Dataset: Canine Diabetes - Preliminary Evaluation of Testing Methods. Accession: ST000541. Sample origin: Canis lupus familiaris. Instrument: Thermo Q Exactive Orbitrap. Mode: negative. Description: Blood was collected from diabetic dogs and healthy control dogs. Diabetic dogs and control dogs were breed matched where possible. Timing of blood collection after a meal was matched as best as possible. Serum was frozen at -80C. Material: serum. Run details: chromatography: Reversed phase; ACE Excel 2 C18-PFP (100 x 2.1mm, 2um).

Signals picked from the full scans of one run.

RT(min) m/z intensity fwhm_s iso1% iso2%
0.68 178.978 1.2e6 1 - -
0.68 590.678 9.1e5 2 - -
0.68 532.719 7.8e5 2 - -
0.68 404.776 1.7e6 2 - -
0.68 464.732 1.4e6 2 - -
0.68 580.649 1.3e6 2 12 70
0.68 406.773 1.2e6 2 - -
0.68 460.738 9.2e5 2 - -
0.68 454.703 1.9e6 2 - -
0.68 462.735 1.8e6 2 - -
0.68 578.652 1.2e6 2 17 -
0.68 520.693 1.1e6 2 19 95
0.68 568.623 1.1e6 2 17 -
0.68 402.779 1.0e6 2 - -
0.68 558.594 1.0e6 3 - -
0.68 392.750 9.3e5 3 - -
0.69 92.928 5.3e7 4 - -
0.69 94.925 3.5e7 4 - -
0.69 268.801 1.7e7 3 - -
0.69 278.830 1.5e7 2 1 46
0.69 276.832 1.2e7 2 1 -
0.69 266.804 1.1e7 3 - -
0.69 270.798 1.1e7 3 - -
0.69 218.874 8.1e6 3 1 98
0.69 96.922 6.0e6 4 - -
0.69 336.788 4.6e6 2 - -
0.69 212.839 4.2e6 3 - -
0.69 272.795 3.4e6 3 - -
0.69 334.791 3.0e6 2 - -
0.69 338.785 3.0e6 2 - -
0.69 162.912 2.9e6 3 - -
0.69 452.706 2.0e6 2 - -
0.69 282.824 1.6e6 2 - -
0.69 570.620 1.5e6 2 11 70
0.69 396.744 1.4e6 2 - -
0.69 512.661 1.3e6 2 13 60
0.69 510.664 1.1e6 2 18 -
0.69 456.700 1.1e6 2 - -
0.69 450.709 1.1e6 2 - -
0.69 340.782 9.1e5 2 - -
0.69 214.836 9.1e5 3 - -
0.69 282.778 1.1e6 3 - -
0.69 394.747 1.7e6 3 - -
0.69 284.775 1.7e6 3 - -
0.70 222.868 2.6e6 3 - -
0.70 294.804 1.3e6 2 - -
0.70 286.772 1.2e6 3 - -
0.70 292.807 9.8e5 2 - -
0.70 296.801 7.7e5 2 - -
0.70 160.915 4.6e6 3 - -
0.70 222.050 2.2e6 1 - -
0.70 191.995 1.0e6 2 - -
0.71 179.056 3.9e7 1 7 -
0.71 154.062 3.2e7 1 6 -
0.71 225.061 2.0e7 1 8 -
0.71 89.024 8.3e6 1 - -
0.71 161.046 6.2e6 1 - -
0.71 119.035 4.9e6 1 - -
0.71 113.024 4.4e6 1 - -
0.71 101.024 3.9e6 1 - -
0.71 143.035 3.8e6 1 - -
0.71 91.003 2.1e6 2 - -
0.71 71.013 1.8e6 1 - -
0.71 168.078 1.5e6 1 - -
0.71 131.035 1.3e6 1 - -
0.71 149.045 9.8e5 1 - -
0.71 186.038 8.8e5 1 - -
0.71 118.051 1.6e7 1 5 -
0.71 298.114 2.6e6 1 - -
0.71 104.035 2.4e6 1 - -
0.71 131.046 1.6e6 2 - -
0.71 560.591 1.6e6 3 - -
0.71 562.588 1.3e6 3 - -
0.71 564.584 8.0e5 3 - -
0.71 334.126 7.9e5 1 - -
0.71 326.759 4.1e6 3 - -
0.71 324.762 2.3e6 3 - -
0.71 384.718 2.2e6 1 - -
0.71 386.715 2.2e6 1 - -
0.71 444.674 2.1e6 1 - -
0.71 80.916 1.9e6 1 - -
0.71 502.632 1.9e6 1 - -
0.71 442.677 1.7e6 1 - -
0.71 504.629 1.4e6 1 - -
0.71 212.021 1.4e6 1 - -
0.71 388.712 1.3e6 1 - -
0.71 500.635 1.2e6 1 - -
0.71 446.671 1.2e6 1 - -
0.71 382.721 9.5e5 1 - -
0.72 150.887 1.4e7 3 - -
0.72 210.842 8.4e6 3 - -
0.72 208.845 6.7e6 3 - -
0.72 154.881 5.5e6 3 - -
0.72 328.756 3.2e6 3 - -
0.72 162.839 1.5e6 2 - -
0.72 330.753 1.4e6 3 - -
0.72 436.852 9.3e5 1 - -
0.72 152.884 1.6e7 3 - -
0.72 203.021 5.7e6 1 5 31
0.72 297.883 2.0e6 1 - -
0.72 325.125 2.0e6 3 18 -
0.72 241.921 1.9e6 1 - -
0.72 357.839 1.8e6 1 - -
0.72 299.880 1.6e6 1 - -
0.72 320.934 1.5e6 1 - -
0.72 318.937 1.5e6 1 - -
0.72 355.841 1.2e6 1 - -
0.72 146.947 8.6e5 2 - -
0.72 168.857 8.5e5 1 - -
0.72 415.798 8.5e5 1 - -
0.72 124.007 3.7e7 2 2 4
0.72 181.966 1.2e7 1 2 36
0.72 239.925 2.3e6 1 - -
0.72 262.976 2.2e6 1 - -
0.72 108.902 1.7e6 4 - -
0.72 173.104 1.5e6 2 - -
0.72 209.081 1.4e6 2 - -
0.72 271.005 9.9e5 1 - -
0.73 110.899 1.2e6 4 - -
0.73 145.062 4.6e7 2 6 1
0.73 213.018 1.2e7 3 - -
0.73 177.040 5.7e6 2 - -
0.73 175.025 3.3e6 3 - -
0.73 181.038 2.7e6 2 4 37
0.73 283.058 2.3e6 1 - -
0.73 281.004 1.4e6 2 - -
0.73 117.019 1.3e6 7 - -
0.73 304.070 1.3e6 2 - -
0.73 176.033 8.9e5 3 - -
0.73 231.027 7.7e5 2 - -
0.73 215.033 7.1e8 3 7 33
0.73 159.030 3.0e6 3 - -
0.73 78.918 2.0e6 2 - -
0.73 127.051 9.6e5 2 - -
0.73 285.054 7.5e5 2 - -
0.74 225.099 1.5e7 2 9 -
0.74 221.030 3.3e6 2 - -
0.74 178.049 2.6e6 3 - -
0.74 223.046 2.3e7 2 7 2
0.74 195.051 6.4e6 3 8 -
0.74 193.035 4.6e6 3 7 -
0.74 197.022 2.9e6 3 7 27
0.74 214.700 1.2e6 2 - -
0.74 87.008 9.4e5 4 - -
0.74 366.109 5.8e6 2 - -
0.75 367.105 2.3e7 2 15 3
0.75 165.040 5.5e6 4 7 -
0.75 215.361 1.6e6 2 - -
0.75 411.095 1.2e6 2 9 -
0.75 103.003 9.7e5 5 - -
0.75 124.991 2.7e7 3 2 5
0.75 80.974 1.4e7 4 1 42
0.75 258.982 1.0e7 2 8 100
0.75 241.029 1.7e6 2 19 34
0.75 187.038 1.5e6 3 - -
0.75 209.030 1.1e6 5 - -
0.75 229.048 9.6e5 2 - -
0.75 163.018 6.3e6 2 5 5
0.75 136.007 9.1e5 2 - -
0.75 80.916 3.3e6 3 - -
0.75 78.918 2.9e6 2 - -
0.75 242.052 7.6e5 2 - -
0.76 353.090 1.5e6 2 13 -
0.76 269.051 1.2e6 4 10 -
0.76 277.037 1.5e7 2 10 2
0.76 163.025 4.7e6 4 6 -
0.76 132.995 4.5e6 2 - -
0.76 276.041 3.8e6 2 - -
0.76 295.047 3.6e6 2 10 -
0.76 131.999 1.3e6 2 - -
0.76 294.052 9.9e5 2 - -
0.76 257.054 8.7e5 3 22 39
0.76 242.079 8.0e5 2 - -
0.76 204.980 8.6e5 2 - -
0.77 323.079 1.5e7 2 10 3
0.77 146.046 8.1e6 2 6 -
0.77 239.115 4.0e6 2 10 -
0.77 322.083 3.7e6 2 - -
0.77 292.072 3.5e6 3 - -
0.77 75.008 8.3e5 1 - -
0.77 189.021 1.0e7 1 6 -
0.77 233.011 3.5e6 2 9 -
0.77 188.025 2.6e6 1 - -
0.77 247.026 1.9e6 1 7 -
0.77 293.068 4.8e6 2 24 -
0.77 278.056 2.9e6 2 - -
0.77 235.063 1.5e6 1 6 -
0.77 232.015 9.6e5 2 - -
0.78 279.053 1.1e7 1 9 3
0.78 164.039 7.9e6 2 - -
0.78 185.022 4.0e6 2 - -
0.78 187.019 1.4e6 2 - -
0.78 200.015 1.4e6 2 7 43
0.78 174.088 3.7e7 2 6 1
0.78 210.065 8.4e6 2 7 35
0.78 131.083 5.1e6 2 5 -
0.78 199.969 2.2e6 4 - -
0.78 232.047 4.0e6 2 7 32
0.78 75.008 1.2e6 3 - -
0.79 135.030 7.8e7 3 4 1
